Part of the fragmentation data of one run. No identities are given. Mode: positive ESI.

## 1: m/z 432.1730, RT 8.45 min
+++, 25-60%	238.148; 313.250; 346.254; 372.173
++++, >60%	87.044; 149.026; 319.177; 319.847; 351.263; 386.277; 388.153; 391.230; 415.204; 432.174

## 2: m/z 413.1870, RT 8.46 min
+++, 25-60%	148.056; 185.061; 203.050; 209.126; 212.097; 235.131; 246.978; 254.107; 258.130; 279.133; 288.124; 302.124; 332.114
++++, >60%	251.138

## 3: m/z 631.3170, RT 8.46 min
++, 5-25%	130.086; 133.078; 257.120; 267.105; 331.162; 341.151; 353.181; 477.190; 539.008; 539.267; 549.297; 550.824; 589.930
++++, >60%	631.322

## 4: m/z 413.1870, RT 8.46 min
+++, 25-60%	158.998; 189.062; 211.094; 241.970; 262.094; 303.193; 314.137; 338.670; 355.082
++++, >60%	297.041; 322.170; 367.227; 373.246; 395.213

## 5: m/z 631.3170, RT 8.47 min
+++, 25-60%	133.084; 280.981; 301.130; 303.139; 361.232; 409.174; 425.228; 455.878; 470.261; 491.283; 570.334; 591.964
++++, >60%	354.179; 613.424

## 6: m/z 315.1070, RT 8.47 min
+++, 25-60%	135.055; 135.090; 162.096; 168.048; 170.981; 173.062; 243.038; 260.241; 264.099; 270.205; 280.169
++++, >60%	77.044; 109.073; 256.188

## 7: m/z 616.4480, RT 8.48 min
++, 5-25%	89.061; 271.209; 309.229; 346.203; 349.264; 382.167; 424.163; 434.190; 523.270
+++, 25-60%	175.134; 233.180; 393.266; 533.104
++++, >60%	117.090

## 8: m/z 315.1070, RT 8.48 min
+++, 25-60%	81.078; 135.124; 177.097; 206.129; 227.181; 241.182; 261.148; 274.202; 298.102; 298.267
++++, >60%	188.074; 188.145; 273.210; 275.236

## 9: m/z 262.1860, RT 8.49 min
++, 5-25%	81.081; 121.103; 149.136; 168.088; 227.104
+++, 25-60%	109.100; 127.040; 147.123; 160.087; 189.139; 201.978; 207.083; 246.131
++++, >60%	233.125

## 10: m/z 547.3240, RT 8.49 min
+++, 25-60%	129.023; 155.114; 217.137; 279.135; 280.807; 299.135; 328.841; 352.224; 383.261; 424.035; 440.206; 503.286
++++, >60%	109.064; 275.173

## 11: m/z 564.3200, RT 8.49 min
+++, 25-60%	169.028; 252.129; 265.178; 321.110; 366.953; 372.197; 401.153; 402.340; 461.033; 501.869; 506.234; 523.791; 546.257
++++, >60%	441.802

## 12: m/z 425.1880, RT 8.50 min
++, 5-25%	123.039; 123.046; 139.073; 209.078; 210.087; 211.095; 237.111; 237.118; 239.123; 284.151; 325.165; 343.138
+++, 25-60%	110.037
++++, >60%	138.066

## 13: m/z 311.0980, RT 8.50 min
+++, 25-60%	163.114; 179.097; 181.084; 183.121; 195.091; 214.083; 238.082; 256.179; 260.155; 294.185
++++, >60%	79.056; 266.194; 270.181; 294.229

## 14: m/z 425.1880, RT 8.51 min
+, <5%	238.123; 284.145; 325.176
++, 5-25%	123.039; 123.048; 209.080; 211.087; 211.103; 239.129; 325.158
+++, 25-60%	110.036; 210.089; 237.112
++++, >60%	138.066

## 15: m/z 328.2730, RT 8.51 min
+++, 25-60%	57.070; 109.102; 110.059; 121.067; 171.868; 173.053; 173.063; 246.148; 271.229; 285.211; 311.269; 311.320
++++, >60%	287.194; 310.263

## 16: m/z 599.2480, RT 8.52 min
+, <5%	117.094; 236.163; 352.032; 388.988; 423.678; 453.984; 515.178; 515.229; 539.273
++, 5-25%	311.145; 312.129; 312.138; 599.250
++++, >60%	311.128

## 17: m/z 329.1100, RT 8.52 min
++, 5-25%	74.062; 105.031; 151.045; 160.050; 241.161; 288.163
+++, 25-60%	107.088; 117.078; 121.067; 149.100; 173.063; 232.108; 270.182
++++, >60%	289.163

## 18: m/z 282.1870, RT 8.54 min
++, 5-25%	108.945; 115.058; 225.147; 239.131
+++, 25-60%	121.104; 135.122; 211.133; 251.124; 266.116; 266.190; 267.125; 267.204; 282.186
++++, >60%	251.088

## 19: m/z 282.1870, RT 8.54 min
++, 5-25%	69.076; 95.078; 97.102; 121.103; 185.120; 192.095; 213.094; 251.081; 266.130
+++, 25-60%	105.032; 157.100; 172.125
++++, >60%	251.092; 282.187

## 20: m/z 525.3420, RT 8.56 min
+, <5%	191.913
++, 5-25%	102.065; 210.100; 238.147; 285.180; 301.138; 326.198; 401.290; 421.370; 485.383; 516.386
+++, 25-60%	101.062
++++, >60%	284.153; 285.159

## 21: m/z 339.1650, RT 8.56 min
+, <5%	200.210; 220.184
++, 5-25%	238.146; 258.147
++++, >60%	219.175

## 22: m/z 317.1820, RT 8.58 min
+, <5%	146.107; 171.117; 185.135; 229.196; 253.196; 272.224
++, 5-25%	147.117; 173.133; 227.181; 272.210
+++, 25-60%	145.102; 159.117; 243.211
++++, >60%	271.206

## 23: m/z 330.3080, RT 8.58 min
+, <5%	210.181
++, 5-25%	70.062; 102.092; 286.310; 313.329
+++, 25-60%	88.076; 106.087; 211.187
++++, >60%	312.326

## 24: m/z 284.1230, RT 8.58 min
+++, 25-60%	109.100; 149.028; 175.074; 225.095; 227.127; 237.140; 254.154; 267.201
++++, >60%	79.057; 159.112; 213.157; 249.173; 254.194; 266.203

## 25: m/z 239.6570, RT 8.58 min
+, <5%	74.061; 130.121; 144.140
++, 5-25%	88.076; 102.092; 116.108
++++, >60%	200.201

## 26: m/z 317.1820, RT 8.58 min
+, <5%	109.103; 146.106; 169.104; 173.133; 197.135; 253.197
++, 5-25%	147.117; 227.180; 229.194; 243.212; 272.212
+++, 25-60%	145.101; 159.117
++++, >60%	271.206

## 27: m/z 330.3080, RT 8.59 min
+, <5%	102.089; 102.097; 211.188; 289.166
++, 5-25%	70.065; 88.075; 88.081; 211.200; 286.308; 313.331
+++, 25-60%	106.086
++++, >60%	312.329

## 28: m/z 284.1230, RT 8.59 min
+++, 25-60%	84.092; 100.038; 193.109; 203.098; 252.085
++++, >60%	95.085; 182.102; 227.169; 239.153; 240.230; 242.198; 252.094; 266.201; 269.213

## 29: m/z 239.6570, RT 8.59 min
+, <5%	57.071; 71.052; 74.061; 83.086; 100.078; 116.106; 116.112; 130.123; 144.138
++, 5-25%	88.076; 102.092
++++, >60%	200.201

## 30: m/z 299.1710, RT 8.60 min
++, 5-25%	119.085; 131.087; 147.119; 160.124; 161.129; 171.122; 173.140; 228.189; 258.192; 282.051
+++, 25-60%	243.216
++++, >60%	145.102; 159.116; 271.207

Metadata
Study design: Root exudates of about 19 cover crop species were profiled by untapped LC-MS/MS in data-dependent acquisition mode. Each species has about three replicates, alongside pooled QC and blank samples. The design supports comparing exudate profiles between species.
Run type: blank
Dataset: CoverCrop RootExudates LCMS/MS DDA
